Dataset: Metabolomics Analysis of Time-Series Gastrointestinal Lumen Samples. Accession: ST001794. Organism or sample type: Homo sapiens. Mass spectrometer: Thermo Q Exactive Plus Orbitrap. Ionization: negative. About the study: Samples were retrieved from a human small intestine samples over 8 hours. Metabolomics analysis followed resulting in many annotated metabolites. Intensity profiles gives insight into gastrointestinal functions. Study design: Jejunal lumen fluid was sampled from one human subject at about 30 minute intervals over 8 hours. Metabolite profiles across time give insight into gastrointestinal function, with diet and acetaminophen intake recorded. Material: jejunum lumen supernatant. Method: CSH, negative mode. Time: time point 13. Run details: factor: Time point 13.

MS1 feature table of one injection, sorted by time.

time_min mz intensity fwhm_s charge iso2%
3.36 818.494 1.4e5 2 - -
3.36 269.248 1.2e5 5 - -
3.36 462.255 3.1e5 3 2 -
3.36 284.989 1.0e5 4 - -
3.36 364.888 9.8e4 13 - -
3.37 141.000 7.1e5 2 - -
3.37 212.096 2.4e5 11 - -
3.37 382.914 1.1e5 2 - -
3.38 710.535 3.6e5 2 1 -
3.38 234.920 3.3e5 20 - -
3.38 292.890 2.9e5 21 - -
3.38 305.022 1.7e5 2 - -
3.38 374.893 1.5e5 10 - -
3.38 213.022 1.3e5 7 - -
3.39 233.923 2.2e5 20 - -
3.39 137.026 2.1e5 2 - -
3.39 215.081 9.7e4 3 - -
3.39 230.048 9.6e4 5 - -
3.39 335.076 2.2e5 15 - -
3.39 159.974 1.7e5 5 - -
3.39 409.243 1.5e5 18 - -
3.39 446.222 1.3e5 6 - -
3.39 352.927 9.6e4 5 - -
3.40 176.948 3.7e5 21 - -
3.40 335.294 1.8e5 2 - -
3.40 212.048 1.7e5 6 - -
3.40 287.910 1.0e5 5 - -
3.41 286.911 6.3e5 20 - -
3.41 212.926 3.3e5 2 - -
3.41 156.942 2.3e5 14 - -
3.41 211.226 2.2e5 3 - -
3.42 297.996 1.3e5 8 - -
3.42 426.932 9.5e4 9 - -
3.42 129.090 9.1e4 3 - -
3.42 595.375 6.7e5 2 1 30
3.42 619.420 4.0e5 2 - -
3.42 766.477 2.7e5 2 - -
3.42 393.283 2.2e5 10 - -
3.42 557.316 1.4e5 2 - -
3.42 465.354 1.2e5 3 - -
3.42 264.015 1.1e5 3 - -
3.42 344.929 1.0e5 4 - -
3.43 137.026 2.4e5 5 - -
3.43 486.898 9.8e4 4 - -
3.43 370.867 1.2e5 9 - -
3.44 118.028 1.7e5 3 - -
3.44 409.367 1.5e5 3 - -
3.44 358.945 1.4e5 13 - -
3.44 116.024 1.3e5 4 - -
3.44 373.009 1.1e5 9 - -
3.44 440.284 1.0e5 3 - -
3.45 215.081 9.8e4 4 - -
3.46 314.927 2.6e5 20 - -
3.46 212.052 2.6e5 10 - -
3.46 311.294 2.2e5 2 - -
3.46 447.217 1.9e5 15 - -
3.46 445.352 1.5e5 5 - -
3.46 212.013 5.6e5 4 - -
3.46 736.518 4.8e5 2 1 -
3.46 209.933 1.2e5 2 - -
3.47 767.484 1.4e5 3 - -
3.47 135.034 2.4e5 8 - -
3.48 379.267 9.1e4 2 - -
3.49 492.361 2.0e5 3 - -
3.49 417.336 1.1e5 3 - -
3.49 411.239 9.9e4 1 - -
3.49 434.860 9.5e4 3 - -
3.49 291.006 1.2e5 3 - -
3.49 474.852 1.1e5 4 - -
3.49 469.210 9.8e4 3 - -
3.50 212.048 2.0e5 4 - -
3.50 116.971 1.9e5 8 - -
3.50 792.491 1.5e5 2 - -
3.50 269.087 1.1e5 1 - -
3.50 404.896 1.0e5 5 - -
3.50 420.322 9.5e4 3 - -
3.50 142.977 9.2e4 8 - -
3.51 418.911 1.6e5 4 - -
3.51 287.910 1.1e5 3 - -
3.51 336.963 1.1e5 6 - -
3.51 156.996 1.1e5 3 - -
3.51 246.980 1.1e5 18 - -
3.51 211.066 9.0e4 7 - -
3.52 262.020 1.9e5 4 - -
3.52 215.003 3.6e5 21 - -
3.52 686.535 3.0e5 2 - -
3.52 137.026 2.4e5 4 - -
3.52 396.929 1.6e5 7 - -
3.53 446.222 1.1e5 2 - -
3.54 736.518 1.4e5 2 1 -
3.54 694.464 3.7e5 2 1 -
3.54 284.989 9.6e4 4 - -
3.55 407.292 2.0e5 2 - -
3.55 215.009 1.5e5 4 - -
3.55 323.294 1.5e5 2 - -
3.56 431.336 6.6e5 3 1 -
3.56 789.514 3.3e5 2 1 -
3.56 370.243 2.0e5 2 - -
3.56 441.279 1.9e5 3 - -
3.56 409.289 1.2e5 2 - -
3.57 417.321 2.7e5 3 - -
3.57 212.108 1.1e5 7 - -
3.57 427.378 6.9e5 4 1 -
3.57 397.331 4.2e5 3 - -
3.57 806.493 2.7e5 3 - -
3.57 738.147 2.5e5 2 - -
3.57 450.313 1.8e5 2 - -
3.57 344.134 1.6e5 3 - -
3.57 230.048 1.4e5 3 - -
3.58 184.626 8.2e5 2 - -
3.58 491.358 7.6e5 4 1 -
3.58 184.632 4.2e5 2 - -
3.58 184.877 3.8e5 2 - -
3.58 902.512 2.5e5 3 - -
3.58 184.882 2.1e5 2 - -
3.58 213.019 1.6e5 29 - -
3.58 842.491 1.4e5 3 - -
3.58 796.465 1.4e5 4 - -
3.59 437.362 8.3e5 3 1 -
3.59 762.533 6.0e5 4 1 12
3.59 555.440 3.5e5 7 - -
3.60 298.129 1.9e5 4 - -
3.60 395.274 1.1e5 4 - -
3.60 141.000 7.8e5 18 1 -
3.60 215.003 4.0e5 17 - -
3.60 142.019 3.5e5 61 - -
3.60 137.026 2.3e5 3 - -
3.60 394.261 1.6e5 7 - -
3.60 401.326 1.4e5 2 - -
3.61 686.534 2.3e5 2 - -
3.61 536.370 2.2e5 2 - -
3.61 227.201 1.3e5 4 - -
3.61 316.103 1.2e5 5 - -
3.61 215.081 9.1e4 11 - -
3.62 445.220 3.0e5 9 - -
3.62 483.326 2.2e5 5 - -
3.62 445.352 1.7e5 4 - -
3.62 332.269 1.6e5 1 - -
3.62 447.217 1.5e5 3 - -
3.62 411.383 1.4e5 2 - -
3.62 556.443 1.2e5 4 - -
3.62 222.016 1.1e5 3 - -
3.63 212.135 4.4e5 6 - -
3.63 648.369 1.4e5 5 - -
3.63 420.321 1.2e5 6 - -
3.64 558.459 1.7e5 3 - -
3.64 300.911 9.2e4 11 - -
3.65 339.325 5.0e5 7 1 -
3.65 397.367 3.1e5 4 1 -
3.65 700.491 2.9e5 2 - -
3.65 655.420 1.7e5 1 - -
3.65 418.911 1.4e5 4 - -
3.65 607.420 1.2e5 3 - -
3.65 417.336 1.0e5 3 - -
3.66 712.550 8.6e5 3 1 -
3.66 812.518 4.0e5 2 1 -
3.66 254.960 2.2e5 15 - -
3.66 583.375 2.2e5 2 - -
3.66 507.375 1.6e5 2 - -
3.66 211.224 1.4e5 3 - -
3.66 297.996 1.2e5 7 - -
3.66 175.952 1.0e5 4 - -
3.66 155.945 2.3e5 16 - -
3.66 573.414 1.9e5 4 - -
3.66 636.410 1.6e5 3 1 -
3.67 619.419 4.1e5 3 1 -
3.67 409.243 1.5e5 2 - -
3.67 336.963 1.4e5 5 - -
3.67 382.914 1.1e5 2 - -
3.68 726.506 2.0e5 3 - -
3.68 291.006 1.4e5 5 - -
3.68 618.475 1.2e5 2 - -
3.69 304.211 1.8e5 4 - -
3.69 336.908 1.1e5 4 - -
3.69 288.908 3.0e5 15 - -
3.69 233.923 2.0e5 14 - -
3.69 268.900 1.2e5 3 - -
3.69 373.009 1.1e5 11 - -
3.70 769.501 8.9e5 3 1 14
3.70 383.271 2.0e5 2 - -
3.70 364.888 9.8e4 8 - -
3.71 234.920 3.1e5 15 - -
3.71 358.945 1.3e5 7 - -
3.72 744.523 3.8e5 3 - -
3.72 447.347 1.2e5 2 - -
3.72 330.999 1.0e5 1 - -
3.72 215.081 9.6e4 7 - -
3.73 305.022 1.4e5 9 - -
3.73 201.024 1.1e5 10 - -
3.74 409.287 6.6e5 2 1 27
3.74 396.347 4.8e5 3 1 -
3.74 483.326 2.8e5 15 - -
3.74 796.523 2.7e5 3 - -
3.74 372.303 2.4e5 2 - -
3.74 441.279 2.3e5 2 - -
3.74 492.360 2.1e5 2 - -
3.74 459.325 2.0e5 2 - -
3.74 434.336 2.0e5 2 - -
3.74 370.243 1.8e5 3 - -
3.74 507.373 1.7e5 6 - -
